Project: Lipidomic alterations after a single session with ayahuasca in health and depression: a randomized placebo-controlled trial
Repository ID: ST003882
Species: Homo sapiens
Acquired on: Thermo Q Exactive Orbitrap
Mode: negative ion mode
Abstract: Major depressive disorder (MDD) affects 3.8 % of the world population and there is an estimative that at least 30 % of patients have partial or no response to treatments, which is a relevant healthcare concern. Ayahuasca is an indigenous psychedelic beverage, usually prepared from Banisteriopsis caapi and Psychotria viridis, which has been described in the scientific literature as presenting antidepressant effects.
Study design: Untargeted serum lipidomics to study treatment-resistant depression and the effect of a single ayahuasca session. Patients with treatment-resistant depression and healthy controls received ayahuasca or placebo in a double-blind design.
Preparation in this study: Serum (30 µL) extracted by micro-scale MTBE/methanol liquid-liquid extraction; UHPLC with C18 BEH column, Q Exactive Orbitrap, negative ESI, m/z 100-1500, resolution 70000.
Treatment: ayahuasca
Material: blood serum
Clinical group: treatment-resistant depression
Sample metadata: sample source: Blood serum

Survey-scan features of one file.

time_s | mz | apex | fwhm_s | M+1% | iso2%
468 | 418.9131 | 8.4e4 | 12 | - | -
468 | 178.9632 | 7.9e4 | 3 | - | -
470 | 408.8692 | 1.0e5 | 29 | - | -
470 | 343.1759 | 7.6e4 | 19 | - | -
471 | 534.8211 | 7.6e4 | 6 | - | -
471 | 345.1555 | 7.6e4 | 24 | - | -
471 | 259.1552 | 7.4e4 | 17 | - | -
471 | 190.8945 | 1.3e5 | 26 | - | -
471 | 217.1081 | 1.0e5 | 23 | - | -
471 | 336.8938 | 1.0e5 | 8 | - | -
471 | 442.8663 | 8.9e4 | 28 | - | -
471 | 465.0467 | 8.5e4 | 7 | - | -
471 | 365.0316 | 8.1e4 | 4 | - | -
471 | 225.1133 | 7.9e4 | 34 | - | -
471 | 139.0231 | 7.7e4 | 12 | - | -
472 | 137.0275 | 3.5e5 | 54 | - | -
472 | 112.0016 | 1.1e5 | 37 | - | -
472 | 327.2541 | 9.7e4 | 22 | - | -
473 | 283.1915 | 9.5e4 | 26 | - | -
473 | 433.2083 | 9.1e4 | 8 | - | -
473 | 229.1080 | 8.5e4 | 18 | - | -
474 | 231.0873 | 7.4e4 | 30 | - | -
474 | 494.8273 | 1.2e5 | 10 | - | -
474 | 465.5745 | 1.1e5 | 13 | - | -
474 | 411.3481 | 1.0e5 | 9 | - | -
474 | 597.2554 | 1.0e5 | 13 | - | -
474 | 117.0558 | 9.8e4 | 14 | - | -
474 | 337.2046 | 8.4e4 | 7 | - | -
474 | 393.1709 | 8.1e4 | 5 | - | -
475 | 621.2076 | 1.1e5 | 20 | - | -
475 | 410.1631 | 9.0e4 | 21 | - | -
475 | 313.2386 | 8.5e4 | 19 | - | -
476 | 372.8654 | 8.8e4 | 26 | - | -
476 | 214.1895 | 8.7e4 | 6 | - | -
476 | 259.1188 | 8.3e4 | 18 | - | -
476 | 224.0233 | 8.3e4 | 9 | - | -
477 | 465.5815 | 1.3e5 | 4 | - | -
477 | 371.8682 | 1.2e5 | 157 | - | -
477 | 549.2588 | 1.0e5 | 8 | - | -
477 | 567.2244 | 2.9e5 | 36 | 35 | -
477 | 475.2538 | 1.3e5 | 9 | - | -
477 | 140.9732 | 1.2e5 | 21 | - | -
478 | 467.2863 | 1.9e5 | 5 | - | -
478 | 248.0799 | 1.8e5 | 11 | - | -
478 | 149.0094 | 8.3e4 | 65 | - | -
478 | 356.9768 | 8.3e4 | 25 | - | -
478 | 301.1292 | 7.4e4 | 12 | - | -
479 | 217.0137 | 2.1e5 | 13 | - | -
479 | 241.1807 | 1.0e5 | 106 | - | -
479 | 122.0328 | 1.0e5 | 89 | - | -
479 | 301.0776 | 8.3e4 | 35 | - | -
479 | 171.0663 | 8.2e4 | 16 | - | -
479 | 249.1496 | 8.1e4 | 16 | - | -
479 | 167.0712 | 7.9e4 | 13 | - | -
480 | 113.0608 | 1.3e5 | 14 | - | -
480 | 116.9285 | 1.1e5 | 13 | - | -
480 | 255.1237 | 9.3e4 | 10 | - | -
480 | 131.0614 | 8.6e4 | 16 | - | -
480 | 173.0454 | 7.8e4 | 14 | - | -
480 | 245.9968 | 1.4e5 | 18 | - | -
480 | 285.2073 | 1.1e5 | 30 | - | -
480 | 511.3292 | 1.0e5 | 4 | - | -
480 | 118.9182 | 9.9e4 | 60 | - | -
481 | 155.1077 | 1.1e5 | 69 | - | -
481 | 186.1135 | 1.0e5 | 45 | - | -
481 | 399.2015 | 8.2e4 | 4 | - | -
482 | 397.3318 | 1.1e5 | 11 | - | -
482 | 245.1029 | 9.7e4 | 7 | - | -
482 | 159.9756 | 9.7e4 | 4 | - | -
483 | 549.2590 | 1.4e5 | 17 | - | -
483 | 472.2855 | 1.1e5 | 7 | - | -
483 | 298.2467 | 1.1e5 | 30 | - | -
483 | 229.1444 | 7.5e4 | 12 | - | -
483 | 599.2151 | 1.4e5 | 11 | - | -
483 | 569.2227 | 1.4e5 | 26 | - | -
483 | 487.2099 | 1.3e5 | 8 | - | -
483 | 341.1961 | 1.3e5 | 24 | - | -
483 | 661.5499 | 1.1e5 | 16 | - | -
483 | 251.1480 | 9.2e4 | 10 | - | -
483 | 259.1550 | 8.2e4 | 6 | - | -
484 | 141.0113 | 2.8e5 | 18 | - | -
484 | 465.0324 | 1.6e5 | 10 | - | -
484 | 816.5761 | 1.3e5 | 24 | - | -
484 | 201.0769 | 1.1e5 | 23 | - | -
484 | 327.2539 | 1.1e5 | 5 | - | -
484 | 445.2427 | 9.5e4 | 29 | - | -
485 | 229.1078 | 8.6e4 | 4 | - | -
486 | 685.6003 | 1.5e5 | 21 | - | -
486 | 255.1239 | 1.1e5 | 9 | - | -
486 | 375.1661 | 1.1e5 | 37 | - | -
486 | 183.0047 | 1.1e5 | 7 | - | -
486 | 687.5725 | 2.9e5 | 12 | - | -
486 | 168.0196 | 1.5e5 | 24 | - | -
486 | 174.9621 | 1.3e5 | 15 | - | -
486 | 116.9286 | 1.3e5 | 10 | - | -
486 | 598.2192 | 1.2e5 | 24 | - | -
486 | 187.1339 | 1.0e5 | 10 | - | -
486 | 375.2028 | 1.0e5 | 14 | - | -
486 | 127.0764 | 9.5e4 | 6 | - | -
486 | 283.1552 | 9.3e4 | 5 | - | -
